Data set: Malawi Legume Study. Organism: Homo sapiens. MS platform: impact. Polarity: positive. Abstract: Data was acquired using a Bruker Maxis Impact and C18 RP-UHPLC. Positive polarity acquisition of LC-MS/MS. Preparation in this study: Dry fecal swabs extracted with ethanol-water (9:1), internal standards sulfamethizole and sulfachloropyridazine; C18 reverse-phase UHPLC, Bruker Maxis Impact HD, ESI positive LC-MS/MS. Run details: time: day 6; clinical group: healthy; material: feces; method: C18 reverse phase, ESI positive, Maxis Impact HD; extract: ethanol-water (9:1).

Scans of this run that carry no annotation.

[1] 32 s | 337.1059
122.0251 / 79
162.0599 / 72
216.9236 / 41
257.0389 / 50
263.9127 / 63
275.1455 / 45
280.0512 / 72
283.1057 / 57
295.1975 / 61
301.1891 / 48
308.9576 / 59
325.9071 / 39
331.8622 / 36
337.1065 / 999

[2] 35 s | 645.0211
194.9914 / 323
203.0527 / 229
242.0134 / 229
258.9955 / 437
293.9767 / 260
299.1810 / 375
389.1674 / 250
401.1198 / 250
414.1121 / 291
472.8380 / 250
473.4625 / 260
493.5359 / 229
499.0558 / 239
567.8996 / 271
581.4844 / 239
595.4150 / 291
601.8356 / 302
645.0159 / 999

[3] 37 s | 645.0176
123.0550 / 666
169.0454 / 479
292.8374 / 395
306.1134 / 479
330.9124 / 520
376.9484 / 562
382.9654 / 416
401.9282 / 624
422.2130 / 458
423.1819 / 645
456.0134 / 458
465.1378 / 395
488.3768 / 687
500.0926 / 479
518.7363 / 437
521.2017 / 437
540.9711 / 999
594.9976 / 645

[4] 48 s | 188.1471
86.0948 / 330
97.9730 / 111
97.9895 / 48
114.9734 / 205
115.9918 / 62
121.9661 / 72
128.1058 / 339
129.1061 / 65
145.1334 / 999
146.1385 / 55
159.0107 / 51
165.9852 / 74
166.9890 / 58
169.1128 / 53
170.1371 / 51
181.9529 / 115
186.1764 / 51
188.1450 / 258

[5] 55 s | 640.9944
109.0299 / 434
270.9310 / 276
297.0608 / 276
324.3418 / 355
424.0376 / 302
427.6933 / 302
441.9443 / 276
457.9744 / 315
461.8675 / 289
490.4417 / 486
497.9814 / 355
543.0301 / 329
581.4372 / 302
586.7632 / 526
595.9730 / 289
602.0256 / 460
602.8824 / 276
641.0018 / 999

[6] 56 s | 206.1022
84.9533 / 48
105.0364 / 47
107.0221 / 39
118.0629 / 202
132.0785 / 60
143.0671 / 41
144.0813 / 366
145.0506 / 41
146.0619 / 270
147.0656 / 41
159.0922 / 47
171.0727 / 47
173.0163 / 48
177.0092 / 35
186.9874 / 61
188.0699 / 999
189.0733 / 156
197.0843 / 48

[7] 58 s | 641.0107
149.0555 / 595
226.0414 / 500
234.0607 / 547
235.7295 / 642
238.9030 / 714
266.9236 / 595
321.2500 / 690
323.1404 / 523
386.8552 / 428
390.8785 / 523
392.8876 / 500
400.3801 / 595
445.9290 / 809
455.9098 / 619
493.8947 / 523
541.1079 / 500
581.9712 / 523
602.0240 / 999

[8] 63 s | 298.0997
136.0610 / 999
137.0550 / 178
137.0749 / 94
205.0307 / 84
212.9067 / 117
220.1776 / 121
234.0698 / 87
239.0882 / 107
240.0234 / 90
241.0038 / 94
248.9596 / 90
250.9475 / 84
251.2422 / 77
254.0700 / 97
257.2450 / 221
275.2574 / 80
296.2047 / 171
298.1012 / 228

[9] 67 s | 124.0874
118.9998 / 86
124.0861 / 999

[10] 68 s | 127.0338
84.9582 / 999
102.9687 / 363
109.0478 / 125
116.0011 / 161

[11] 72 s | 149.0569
80.9920 / 547
84.0455 / 832
105.0319 / 999
126.9952 / 595
130.0097 / 595
131.0147 / 571
132.0024 / 642
137.0253 / 856
146.0268 / 714

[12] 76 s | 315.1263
105.0332 / 149
131.0811 / 34
149.0577 / 999
150.0608 / 148
151.9513 / 39
153.0126 / 37
174.9794 / 57
175.0120 / 62
196.0989 / 52
210.0147 / 45
218.9485 / 44
220.9758 / 42
223.1312 / 49
230.9359 / 49
255.9440 / 39
263.0120 / 49
292.9297 / 32
313.2151 / 32

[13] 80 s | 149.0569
80.9920 / 57
88.0396 / 66
102.0219 / 66
102.0515 / 52
105.0347 / 145
106.0376 / 48
117.0132 / 68
123.0681 / 52
125.0246 / 59
126.0479 / 77
130.0056 / 41
130.0315 / 54
130.0474 / 41
132.0082 / 68
132.1016 / 57
141.0516 / 48
146.0252 / 77
149.0587 / 999

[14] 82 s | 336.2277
137.0919 / 111
151.0958 / 104
164.9924 / 121
178.0825 / 100
192.0790 / 66
205.0952 / 66
206.1170 / 138
211.0635 / 86
252.0574 / 107
252.9377 / 62
255.9131 / 80
258.0656 / 104
263.8860 / 55
316.2387 / 114
328.9557 / 76
330.3916 / 104
331.2093 / 83
336.2313 / 999

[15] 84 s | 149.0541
99.0028 / 409
105.0337 / 999
106.9947 / 295
131.9975 / 540
146.0229 / 377

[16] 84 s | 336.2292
149.0000 / 125
149.0156 / 121
151.0648 / 89
162.0502 / 61
171.1552 / 161
177.0182 / 82
206.0635 / 75
206.1200 / 999
207.1201 / 68
218.0266 / 93
236.0856 / 61
236.1842 / 107
261.1031 / 114
274.9477 / 136
292.9695 / 71
295.0464 / 100
331.2236 / 68
336.2309 / 788

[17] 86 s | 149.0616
90.9774 / 85
105.0315 / 309
106.0360 / 55
112.9089 / 62
126.9824 / 78
149.0583 / 999

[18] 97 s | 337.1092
99.9836 / 6
114.0974 / 9
121.0700 / 8
149.0584 / 12
154.9423 / 6
171.0288 / 8
184.0075 / 6
206.1205 / 69
207.1202 / 18
210.0270 / 6
278.9286 / 6
285.0924 / 6
286.9264 / 12
295.1059 / 7
318.2172 / 15
330.9112 / 8
332.2269 / 8
337.1051 / 999

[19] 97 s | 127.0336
84.9580 / 999
102.9537 / 136
102.9702 / 267
110.9739 / 102
120.9794 / 256

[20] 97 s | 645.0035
202.0416 / 141
313.9672 / 162
333.9631 / 136
334.9072 / 167
360.8622 / 178
391.3214 / 220
423.3780 / 115
457.9894 / 131
461.5255 / 120
515.9824 / 141
527.0311 / 131
539.9724 / 120
543.2968 / 152
583.9455 / 115
602.0404 / 167
606.8072 / 120
643.0255 / 173
645.0085 / 999

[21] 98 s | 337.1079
89.0582 / 13
137.1255 / 10
146.0634 / 12
171.1541 / 19
188.1790 / 14
201.0483 / 11
206.1174 / 95
207.1229 / 31
208.1225 / 9
228.1084 / 10
229.0538 / 9
256.0647 / 11
262.7398 / 11
283.0421 / 10
290.0196 / 11
307.9171 / 10
317.1947 / 10
337.1056 / 999

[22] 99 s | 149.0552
97.9907 / 28
102.0692 / 55
105.0336 / 192
105.9983 / 25
110.0115 / 46
114.0514 / 47
126.9945 / 38
130.0038 / 27
130.0811 / 39
136.9316 / 35
138.0352 / 31
149.0588 / 999

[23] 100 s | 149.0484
88.0428 / 322
91.0507 / 255
95.0464 / 389
99.0051 / 278
104.0321 / 355
105.0317 / 444
107.0554 / 411
122.0147 / 466
126.0315 / 333
127.0168 / 355
132.0026 / 999
136.0369 / 244
138.0296 / 511
144.0508 / 333
145.9885 / 344

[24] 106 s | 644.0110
224.0074 / 37
242.9812 / 37
277.0313 / 47
345.9691 / 36
374.8625 / 41
400.0104 / 37
419.4300 / 58
424.3765 / 40
508.8622 / 49
513.3447 / 52
517.9956 / 49
540.0097 / 50
554.0215 / 46
581.9466 / 37
602.0094 / 36
641.0068 / 93
641.5027 / 53
644.0122 / 999

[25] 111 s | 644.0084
194.9872 / 45
196.9783 / 33
248.9189 / 44
255.9814 / 36
265.9389 / 33
306.0814 / 32
317.0159 / 38
317.1375 / 30
329.1720 / 42
370.8618 / 32
398.9033 / 33
509.9102 / 35
541.9565 / 35
568.1289 / 32
574.4088 / 35
602.0193 / 99
641.0020 / 141
644.0138 / 999

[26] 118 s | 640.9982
181.0290 / 675
281.9778 / 648
283.0830 / 621
296.9666 / 810
301.9141 / 945
328.9180 / 783
442.8405 / 675
443.1618 / 729
455.9059 / 540
466.4064 / 999
475.9965 / 621
518.0042 / 594
538.0139 / 648
540.0201 / 729
559.6002 / 864
602.9832 / 567
623.0271 / 648
637.9659 / 972

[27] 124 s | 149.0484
84.0508 / 999
84.0891 / 400
105.0325 / 865
122.0177 / 444
124.0333 / 644
130.0352 / 577
130.0757 / 821
132.1018 / 444
134.0122 / 532
141.0259 / 821

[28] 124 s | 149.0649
105.0191 / 787
105.9641 / 999
131.9266 / 515
132.0044 / 545
135.0172 / 575
135.0264 / 757
140.9590 / 484

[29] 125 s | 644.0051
182.9280 / 49
221.2790 / 40
306.7496 / 53
342.1248 / 39
343.1004 / 40
345.9215 / 68
346.0239 / 46
346.1034 / 42
352.3549 / 42
399.0810 / 48
408.9539 / 54
434.4164 / 46
467.0474 / 54
542.0131 / 60
602.0272 / 93
630.9696 / 49
640.9894 / 79
644.0097 / 999

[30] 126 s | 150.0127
107.0171 / 172
110.0695 / 184
116.0023 / 184
118.0351 / 172
122.0139 / 202
128.0196 / 153
130.0309 / 172
146.0307 / 270
147.0113 / 129
150.0151 / 999

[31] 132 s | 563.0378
177.0027 / 62
199.9556 / 51
271.0265 / 65
292.9436 / 67
293.0153 / 999
294.0191 / 169
295.0054 / 78
303.9503 / 82
308.9957 / 62
311.0189 / 149
315.0019 / 51
362.9963 / 60
423.2220 / 56
432.1024 / 67
438.9551 / 80
445.9562 / 56
500.4378 / 62
539.8877 / 58

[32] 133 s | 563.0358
205.0459 / 59
271.0317 / 75
291.1002 / 89
293.0146 / 999
293.3320 / 64
294.0237 / 205
296.8097 / 80
311.0305 / 173
326.9732 / 82
330.9780 / 61
345.0022 / 80
363.0324 / 77
462.5154 / 59
469.2382 / 59
476.9601 / 61
495.1680 / 66
541.0152 / 66
559.8248 / 84

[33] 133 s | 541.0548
116.0258 / 58
116.0387 / 77
131.0857 / 62
156.0121 / 761
158.0096 / 111
228.9753 / 58
245.9352 / 56
271.0314 / 999
272.0352 / 141
273.0327 / 172
298.9195 / 64
344.9992 / 75
363.0031 / 131
401.0226 / 71
427.0091 / 66
447.8606 / 62
468.9124 / 58
493.0624 / 56

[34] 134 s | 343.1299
83.0490 / 72
105.0312 / 52
153.0609 / 55
156.0084 / 92
163.0706 / 67
201.1268 / 77
213.0615 / 52
254.9665 / 52
281.0931 / 57
308.9888 / 75
317.0543 / 77
329.6532 / 52
330.9445 / 75
337.9090 / 52
341.2012 / 55
341.2325 / 52
341.2700 / 112
343.1313 / 999

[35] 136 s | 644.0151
218.0473 / 85
250.0014 / 74
289.9311 / 83
307.9017 / 67
319.9163 / 74
328.9953 / 67
333.1748 / 104
343.1431 / 88
385.9509 / 65
404.1442 / 69
424.9691 / 67
455.7618 / 62
487.0510 / 62
544.5465 / 95
601.7889 / 74
602.0142 / 69
641.0026 / 189
644.0119 / 999

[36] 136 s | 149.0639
102.0583 / 452
105.0318 / 999
122.0200 / 415
130.0054 / 528
134.9907 / 509

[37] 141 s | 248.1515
112.1122 / 72
118.0842 / 233
119.0478 / 53
129.1401 / 140
155.1142 / 184
179.0862 / 54
182.0704 / 54
202.1058 / 103
203.2322 / 79
210.0681 / 48
215.0216 / 53
225.0421 / 57
225.0660 / 57
225.0915 / 442
226.0917 / 99
227.1504 / 57
229.2027 / 270
248.1537 / 999

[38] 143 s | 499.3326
156.1236 / 59
171.1473 / 44
198.0995 / 49
212.0857 / 54
277.1870 / 44
294.9875 / 54
327.9805 / 79
352.0648 / 50
354.0382 / 46
414.2700 / 49
418.6705 / 44
419.4647 / 56
422.2102 / 44
467.2676 / 155
479.2822 / 83
496.2983 / 999
497.2936 / 252
499.3255 / 438

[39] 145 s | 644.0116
149.0587 / 27
190.0431 / 22
283.9440 / 29
315.0482 / 28
359.0617 / 24
423.9826 / 27
461.9762 / 25
488.7841 / 26
518.0102 / 26
518.6774 / 30
527.9199 / 29
571.0077 / 25
574.0856 / 24
602.0284 / 37
605.6354 / 25
641.0073 / 109
642.2691 / 27
644.0120 / 999

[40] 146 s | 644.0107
135.0063 / 85
229.9319 / 88
253.9026 / 69
265.9206 / 66
317.9945 / 88
353.9701 / 82
370.7368 / 72
431.1923 / 90
445.3854 / 72
469.4279 / 66
482.9186 / 64
505.4272 / 72
567.6627 / 80
602.0274 / 77
619.0951 / 74
641.0003 / 90
642.0120 / 80
644.0096 / 999

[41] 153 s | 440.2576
130.1223 / 100
147.0478 / 189
148.9802 / 86
149.0587 / 80
193.0400 / 93
206.1156 / 342
207.1232 / 193
215.0190 / 86
223.1500 / 86
235.9714 / 129
294.2164 / 295
328.7873 / 93
344.9548 / 83
359.2354 / 86
398.1795 / 96
399.2610 / 136
400.1920 / 86
440.2582 / 999

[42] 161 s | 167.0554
84.9588 / 999
88.0238 / 94
102.9663 / 62
120.9780 / 169
124.0867 / 204
125.9839 / 175
139.9814 / 52
143.9955 / 344
148.0908 / 58
150.0680 / 62
151.0234 / 58
159.0010 / 62
161.9942 / 140
167.0581 / 126

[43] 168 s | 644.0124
176.9934 / 50
203.0434 / 71
218.9928 / 54
307.8954 / 52
348.8008 / 56
352.0225 / 73
400.1371 / 54
448.9261 / 52
473.8969 / 71
490.1936 / 52
490.9680 / 67
507.4639 / 65
557.7013 / 52
582.9250 / 60
596.6274 / 85
602.0238 / 73
622.0178 / 65
644.0114 / 999

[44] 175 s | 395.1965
84.0748 / 77
90.9744 / 82
112.0774 / 95
156.9962 / 77
210.0890 / 170
212.1096 / 175
224.1064 / 80
226.1209 / 87
271.1193 / 770
272.1302 / 331
273.1310 / 149
329.1655 / 87
337.1044 / 116
346.9789 / 92
372.1290 / 100
387.8900 / 82
390.0176 / 77
395.1998 / 999

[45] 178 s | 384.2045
111.0819 / 76
155.1198 / 82
187.0981 / 131
199.0959 / 110
259.1161 / 241
260.1276 / 651
261.1346 / 183
270.0831 / 92
287.9846 / 89
310.0027 / 79
338.0806 / 82
351.0067 / 95
360.2130 / 89
360.9901 / 107
361.0313 / 116
381.0137 / 98
382.0252 / 86
384.2071 / 999

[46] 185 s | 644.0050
105.0327 / 34
227.9475 / 44
241.9476 / 47
327.1290 / 39
381.4281 / 48
381.6505 / 43
464.1082 / 42
465.3748 / 47
485.1989 / 54
497.0028 / 34
516.9904 / 37
530.5255 / 54
550.0665 / 35
586.6060 / 39
622.0464 / 51
641.0082 / 97
641.5136 / 101
644.0098 / 999

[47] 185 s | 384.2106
89.0583 / 135
135.0759 / 65
138.0642 / 49
184.0186 / 72
202.1235 / 56
215.1308 / 110
228.1202 / 63
241.0115 / 56
243.9398 / 51
245.1109 / 68
259.8398 / 63
260.1262 / 999
261.1311 / 180
274.9292 / 54
284.9265 / 68
288.0019 / 96
314.9324 / 68
377.1407 / 70

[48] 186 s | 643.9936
205.9225 / 650
226.1161 / 523
269.1080 / 412
312.0016 / 460
316.1249 / 428
389.0168 / 476
405.4539 / 396
407.9700 / 428
427.5128 / 635
505.9977 / 428
560.2061 / 444
576.9836 / 460
585.0526 / 428
600.9874 / 571
622.0080 / 412
624.0081 / 412
640.9888 / 999
641.2301 / 412

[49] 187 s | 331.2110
132.0472 / 81
149.0582 / 861
150.0595 / 225
173.1348 / 81
180.9803 / 108
223.0322 / 84
236.0381 / 118
263.1514 / 98
267.0463 / 74
278.0292 / 77
282.9035 / 74
286.0758 / 114
298.0128 / 111
313.0266 / 91
313.1802 / 81
327.0084 / 81
329.1976 / 188
331.2080 / 999

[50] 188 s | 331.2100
86.0934 / 34
98.9833 / 35
120.0828 / 37
132.9782 / 43
149.0265 / 29
149.0581 / 351
186.9211 / 35
196.1097 / 29
197.1114 / 35
202.0092 / 51
204.9549 / 25
258.0005 / 36
280.9837 / 30
287.9324 / 33
288.1349 / 25
326.9104 / 45
329.1950 / 168
331.2092 / 999

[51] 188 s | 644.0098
197.0121 / 123
265.1039 / 57
271.8676 / 59
312.9417 / 57
359.8383 / 85
367.0173 / 55
395.1580 / 104
400.1765 / 97
435.4917 / 74
457.2183 / 69
511.5573 / 74
513.0511 / 62
565.1022 / 62
570.5215 / 66
602.0186 / 121
640.9102 / 59
640.9973 / 176
644.0099 / 999

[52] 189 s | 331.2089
84.9553 / 17
105.0339 / 17
106.0423 / 21
149.0597 / 257
171.9579 / 19
212.9357 / 22
231.9962 / 18
232.2457 / 21
233.0144 / 18
264.0301 / 18
270.2908 / 24
285.9611 / 29
288.9596 / 17
318.0256 / 26
322.9491 / 20
328.8971 / 21
329.1967 / 98
331.2099 / 999

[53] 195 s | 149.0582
80.9459 / 48
84.0453 / 99
85.0463 / 59
105.0331 / 181
129.9493 / 76
132.0006 / 45
139.0547 / 93
149.0595 / 999

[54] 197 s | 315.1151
97.0644 / 28
105.0329 / 114
116.9991 / 26
121.0767 / 22
149.0599 / 999
150.0633 / 180
161.0254 / 41
170.0508 / 41
177.0151 / 22
197.0849 / 33
227.0857 / 22
270.0292 / 27
272.9421 / 33
281.0045 / 28
296.9378 / 28
299.1425 / 39
302.0982 / 23
306.1852 / 35

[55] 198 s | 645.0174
146.0506 / 263
158.9679 / 248
240.0241 / 232
252.0600 / 217
318.1466 / 186
355.0179 / 256
462.1981 / 193
484.0942 / 217
487.9913 / 217
500.2095 / 193
507.9828 / 217
510.4021 / 333
540.9557 / 225
570.0806 / 209
576.6017 / 201
578.8038 / 271
623.0268 / 256
645.0212 / 999

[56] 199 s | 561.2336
81.0322 / 99
134.0807 / 149
149.0609 / 99
189.0322 / 90
192.8946 / 96
221.1157 / 96
225.1317 / 93
226.1227 / 93
267.0267 / 96
310.0417 / 109
322.1288 / 99
336.2444 / 105
337.1100 / 121
410.1057 / 99
476.3823 / 99
533.5353 / 99
537.5098 / 93
561.2310 / 999

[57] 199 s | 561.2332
97.0271 / 72
125.0304 / 74
222.8995 / 72
269.1258 / 109
273.1141 / 69
287.1402 / 69
308.0045 / 79
336.9349 / 94
347.0564 / 84
348.1632 / 69
375.1317 / 84
424.1061 / 101
430.4223 / 72
435.5311 / 81
477.1537 / 99
530.4407 / 79
558.0995 / 69
561.2338 / 999

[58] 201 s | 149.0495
103.0223 / 710
105.0334 / 999
106.0258 / 422
117.0290 / 710
134.9817 / 533
145.0312 / 488

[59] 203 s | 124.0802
84.0433 / 999

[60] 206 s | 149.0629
78.9940 / 225
104.0134 / 408
105.0298 / 999
116.0676 / 472
117.0024 / 322
119.9990 / 301
122.0181 / 225
124.0348 / 301
125.0188 / 258
128.0177 / 204
130.0110 / 247

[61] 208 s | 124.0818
84.9568 / 41
95.0450 / 51
100.9435 / 41
124.0854 / 999

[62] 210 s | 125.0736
84.9592 / 999
102.9682 / 392
119.0288 / 278

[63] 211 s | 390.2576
129.0988 / 396
136.0681 / 428
140.0776 / 507
153.0003 / 476
203.0145 / 428
267.0809 / 396
279.0568 / 476
295.9911 / 428
299.7213 / 444
319.1501 / 428
324.0973 / 396
326.1033 / 396
328.0942 / 428
351.0247 / 428
353.0972 / 428
361.1109 / 476
373.9414 / 396
390.2597 / 999

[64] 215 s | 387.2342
123.0427 / 83
137.0596 / 93
162.0050 / 76
179.1026 / 80
197.0432 / 80
197.2211 / 118
202.9984 / 76
219.0348 / 93
286.9958 / 90
291.1695 / 118
291.9990 / 80
322.0244 / 114
344.1699 / 83
351.0889 / 97
357.2229 / 138
363.1324 / 145
375.0201 / 83
387.2375 / 999

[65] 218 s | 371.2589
86.0964 / 341
151.0852 / 400
159.1148 / 505
167.0878 / 341
173.1320 / 341
235.1064 / 376
271.1718 / 588
320.2707 / 400
327.2426 / 376
329.9249 / 447
347.7631 / 376
351.9628 / 353
353.2521 / 517
354.2463 / 681
355.2612 / 681
358.0069 / 576
360.0052 / 482
371.2628 / 999

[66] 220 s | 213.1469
84.9581 / 80
93.0675 / 71
113.9590 / 112
119.9936 / 80
123.0791 / 66
143.9964 / 110
149.0586 / 66
159.0920 / 52
160.0020 / 58
167.0775 / 52
169.9460 / 77
188.9814 / 63
191.0275 / 49
210.9079 / 74
210.9416 / 58
210.9694 / 77
213.1452 / 999

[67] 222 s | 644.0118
177.0150 / 70
222.8902 / 61
224.0493 / 54
235.0268 / 72
329.1024 / 50
337.1064 / 124
343.0700 / 70
463.1183 / 70
477.0143 / 52
480.9467 / 82
502.2087 / 59
536.2839 / 76
546.2379 / 76
584.2585 / 56
594.3979 / 59
618.2084 / 50
640.9920 / 113
644.0148 / 999

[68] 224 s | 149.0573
102.9784 / 37
105.0309 / 199
125.0227 / 48
132.0011 / 55
133.0334 / 77
136.9372 / 39
149.0606 / 999

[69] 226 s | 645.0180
84.0793 / 710
131.0316 / 736
171.1093 / 684
233.1466 / 762
262.9377 / 631
289.0455 / 631
308.0891 / 789
317.1447 / 999
324.0646 / 631
391.9764 / 710
411.4004 / 631
412.9878 / 631
458.9390 / 736
518.1631 / 789
521.0400 / 657
522.0569 / 972
579.5822 / 789
592.1929 / 710

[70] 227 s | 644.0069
99.9881 / 75
145.0622 / 88
163.0418 / 83
222.9983 / 77
337.0995 / 99
412.9471 / 77
426.0421 / 91
430.2991 / 69
480.9638 / 75
496.0216 / 72
539.2963 / 72
561.5745 / 96
571.3256 / 150
577.0411 / 85
592.3628 / 83
600.0585 / 118
641.0276 / 131
644.0090 / 999

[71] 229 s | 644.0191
169.0298 / 85
223.0578 / 82
292.1212 / 82
298.9706 / 109
333.9298 / 85
355.8849 / 85
368.9479 / 82
386.3359 / 79
397.0830 / 91
408.8423 / 79
459.0476 / 88
507.2628 / 85
538.4147 / 100
601.2817 / 100
609.7922 / 109
630.4886 / 100
633.1710 / 94
644.0152 / 999

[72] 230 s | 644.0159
149.0414 / 68
259.0613 / 57
285.1296 / 57
303.9941 / 68
324.9433 / 85
338.1057 / 62
350.9452 / 62
366.1659 / 74
414.9330 / 72
416.0567 / 74
487.5925 / 57
523.2046 / 57
527.0182 / 57
558.8315 / 62
563.0732 / 64
622.0327 / 83
642.1713 / 62
644.0148 / 999

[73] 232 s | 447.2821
82.9473 / 820
130.0530 / 666
131.0802 / 641
149.0249 / 615
152.1041 / 641
166.0892 / 743
177.0171 / 589
227.0489 / 743
253.0664 / 641
290.1115 / 871
312.0515 / 768
320.1169 / 871
324.1273 / 743
343.9412 / 717
380.1411 / 871
407.0872 / 999
413.3156 / 666
427.3753 / 768

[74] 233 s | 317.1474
105.0322 / 124
149.0593 / 999
150.0302 / 54
150.0613 / 283
152.0471 / 58
191.1018 / 50
207.0970 / 70
212.1116 / 38
229.1342 / 120
249.1418 / 50
271.1523 / 92
293.1205 / 68
299.1278 / 102
301.1237 / 40
301.2323 / 60
313.0642 / 42
313.1247 / 38
317.1490 / 88
